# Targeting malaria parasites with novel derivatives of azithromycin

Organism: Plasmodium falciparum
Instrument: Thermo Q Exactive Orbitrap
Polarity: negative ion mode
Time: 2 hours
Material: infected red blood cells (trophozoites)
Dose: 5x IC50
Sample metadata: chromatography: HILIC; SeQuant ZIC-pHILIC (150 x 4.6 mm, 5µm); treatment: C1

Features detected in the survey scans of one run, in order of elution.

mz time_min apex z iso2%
791.598 4.81 4.6e4 - -
115.040 4.81 4.5e4 - -
850.528 4.81 4.0e4 - -
94.292 4.81 3.6e4 - -
700.500 4.82 6.1e4 - -
265.109 4.82 5.4e4 - -
824.593 4.82 4.8e4 - -
390.286 4.82 4.3e4 - -
647.619 4.82 4.3e4 - -
1094.501 4.82 3.8e4 - -
467.349 4.82 3.8e4 - -
119.050 4.82 3.5e4 - -
752.555 4.84 5.6e4 - -
801.509 4.84 5.5e4 - -
140.072 4.84 3.7e4 - -
201.124 4.84 3.6e4 - -
146.025 4.84 3.5e4 - -
906.608 4.86 1.9e5 1 -
746.564 4.86 5.5e4 - -
881.583 4.86 4.1e4 - -
880.588 4.86 3.4e4 - -
861.548 4.86 3.3e4 - -
185.155 4.87 3.5e4 - -
926.537 4.89 6.4e4 - -
231.135 4.89 4.3e4 - -
173.046 4.90 4.4e4 - -
779.580 4.90 4.1e4 - -
791.537 4.90 3.8e4 - -
764.525 4.92 1.8e5 - -
828.537 4.92 4.4e4 - -
568.833 4.93 3.8e4 - -
170.102 4.93 3.1e4 - -
377.983 4.95 5.3e4 - -
665.537 4.97 4.6e4 - -
864.570 4.97 3.4e4 - -
102.990 4.97 3.1e4 - -
170.997 5.01 7.1e4 - -
146.046 5.01 4.0e4 - -
731.545 5.01 3.7e4 - -
116.935 5.01 3.7e4 - -
764.515 5.03 2.1e5 - -
112.015 5.03 3.4e4 - -
154.037 5.06 6.7e4 - -
613.390 5.09 1.4e5 1 -
675.391 5.09 5.3e4 - -
206.047 5.11 8.0e4 - -
105.936 5.11 5.5e4 - -
96.988 5.14 7.0e4 - -
315.157 5.19 3.7e4 - -
98.949 5.21 4.3e4 - -
156.943 5.21 3.3e4 - -
764.575 5.22 5.4e4 - -
119.035 5.24 3.9e4 - -
758.573 5.24 3.0e4 - -
291.896 5.33 3.9e4 - -
117.929 5.37 4.2e4 - -
674.797 5.38 4.0e4 - -
168.050 5.40 5.6e4 - -
267.114 5.40 3.5e4 - -
250.037 5.41 8.2e4 - -
143.916 5.41 3.1e4 - -
700.525 5.43 3.2e4 - -
136.041 5.46 3.1e4 - -
344.878 5.50 3.4e4 - -
931.695 5.59 4.3e4 - -
103.999 5.59 3.5e4 - -
96.988 5.61 7.9e4 - -
98.949 5.66 4.6e4 - -
135.045 5.66 3.9e4 - -
613.299 5.67 4.0e4 - -
547.829 5.67 3.1e4 - -
103.040 5.69 5.9e4 - -
800.772 5.69 3.6e4 - -
283.119 5.71 6.2e4 - -
825.228 5.71 3.1e4 - -
864.724 5.72 4.6e4 - -
420.878 5.72 4.1e4 - -
96.988 5.75 9.9e4 - -
736.796 5.75 5.7e4 - -
100.997 5.75 3.3e4 - -
789.781 5.80 3.8e4 - -
528.268 5.82 1.0e5 1 -
639.520 5.82 4.1e4 - -
190.055 5.85 9.6e4 - -
129.056 5.85 4.3e4 - -
701.513 5.85 4.2e4 - -
769.772 5.87 4.6e4 - -
897.708 5.89 9.4e4 - -
739.261 5.90 3.5e4 - -
390.379 5.90 3.0e4 - -
171.012 5.92 1.1e5 - -
288.157 5.92 6.2e4 - -
758.762 5.92 4.4e4 - -
231.135 5.92 4.3e4 - -
838.058 5.92 3.4e4 - -
864.569 5.92 3.1e4 - -
786.531 5.94 8.6e4 - -
354.053 5.94 5.3e4 - -
683.441 5.97 6.3e4 - -
641.825 5.97 3.9e4 - -
368.384 5.98 1.3e5 - -
694.808 5.98 6.1e4 - -
719.264 5.98 5.0e4 - -
732.095 5.98 3.7e4 - -
932.694 5.98 3.6e4 - -
101.061 6.00 3.8e4 - -
116.935 6.00 3.2e4 - -
825.730 6.02 9.4e4 - -
754.081 6.02 4.2e4 - -
866.719 6.02 4.0e4 - -
769.772 6.02 3.6e4 - -
780.760 6.04 5.9e4 - -
610.825 6.05 7.1e4 - -
683.817 6.05 4.4e4 - -
96.970 6.05 3.8e4 - -
100.973 6.05 3.6e4 - -
154.994 6.05 3.4e4 - -
188.907 6.05 3.1e4 - -
185.972 6.07 6.6e4 - -
760.514 6.07 5.2e4 - -
771.744 6.08 1.7e5 - -
526.837 6.08 1.1e5 - -
246.943 6.08 9.8e4 - -
145.979 6.08 6.0e4 - -
303.910 6.10 6.8e4 - -
790.550 6.10 4.6e4 - -
787.534 6.10 4.5e4 - -
102.990 6.10 4.5e4 - -
557.842 6.12 6.1e4 - -
420.878 6.12 5.8e4 - -
524.870 6.12 3.6e4 - -
842.763 6.12 3.5e4 - -
401.871 6.13 2.1e5 - -
654.789 6.15 1.2e5 - -
348.889 6.15 9.9e4 - -
630.834 6.15 4.4e4 - -
811.761 6.15 3.2e4 - -
208.954 6.17 4.9e4 - -
108.996 6.17 3.5e4 - -
860.048 6.17 3.3e4 - -
1098.655 6.18 9.3e4 - -
504.861 6.18 4.7e4 - -
820.779 6.18 3.1e4 - -
1014.674 6.22 1.7e5 - -
314.901 6.22 1.6e5 - -
736.797 6.22 6.7e4 - -
732.094 6.22 4.7e4 - -
116.935 6.22 3.6e4 - -
767.416 6.22 3.3e4 - -
714.816 6.22 3.1e4 - -
336.897 6.23 1.3e5 - -
599.834 6.23 4.0e4 - -
123.971 6.23 3.8e4 - -
792.245 6.23 3.6e4 - -
666.280 6.25 5.6e4 2 -
643.798 6.25 5.6e4 - -
760.753 6.25 5.0e4 - -
724.772 6.25 3.2e4 - -
746.757 6.25 3.1e4 - -
736.491 6.25 3.1e4 - -
537.833 6.27 8.1e4 - -
950.689 6.27 7.1e4 - -
686.280 6.27 5.1e4 - -
548.827 6.27 3.5e4 - -
906.734 6.27 3.3e4 - -
348.388 6.29 1.6e5 - -
431.869 6.29 1.3e5 - -
368.885 6.29 9.5e4 - -
507.836 6.29 7.8e4 - -
630.834 6.29 5.7e4 - -
864.726 6.29 5.2e4 - -
176.976 6.29 4.3e4 - -
242.948 6.29 4.0e4 - -
146.025 6.29 3.4e4 - -
789.406 6.30 3.9e4 - -
663.807 6.32 7.0e4 - -
705.798 6.32 5.0e4 - -
186.972 6.32 4.2e4 - -
171.067 6.32 3.1e4 - -
908.709 6.34 1.8e5 - -
877.706 6.34 1.1e5 - -
613.300 6.34 5.3e4 - -
580.315 6.34 4.1e4 - -
135.971 6.34 3.6e4 - -
747.789 6.35 5.4e4 - -
621.816 6.37 8.6e4 - -
462.869 6.39 1.6e5 - -
220.147 6.39 4.0e4 - -
826.730 6.40 5.4e4 - -
91.639 6.40 4.4e4 - -
100.975 6.40 4.2e4 - -
739.262 6.40 3.7e4 - -
229.156 6.40 3.3e4 - -
391.298 6.40 3.3e4 - -
764.568 6.42 5.1e4 - -
205.160 6.42 3.2e4 - -
353.049 6.44 2.1e5 1 -
325.904 6.44 5.8e4 - -
754.083 6.44 4.0e4 - -
789.405 6.44 3.6e4 - -
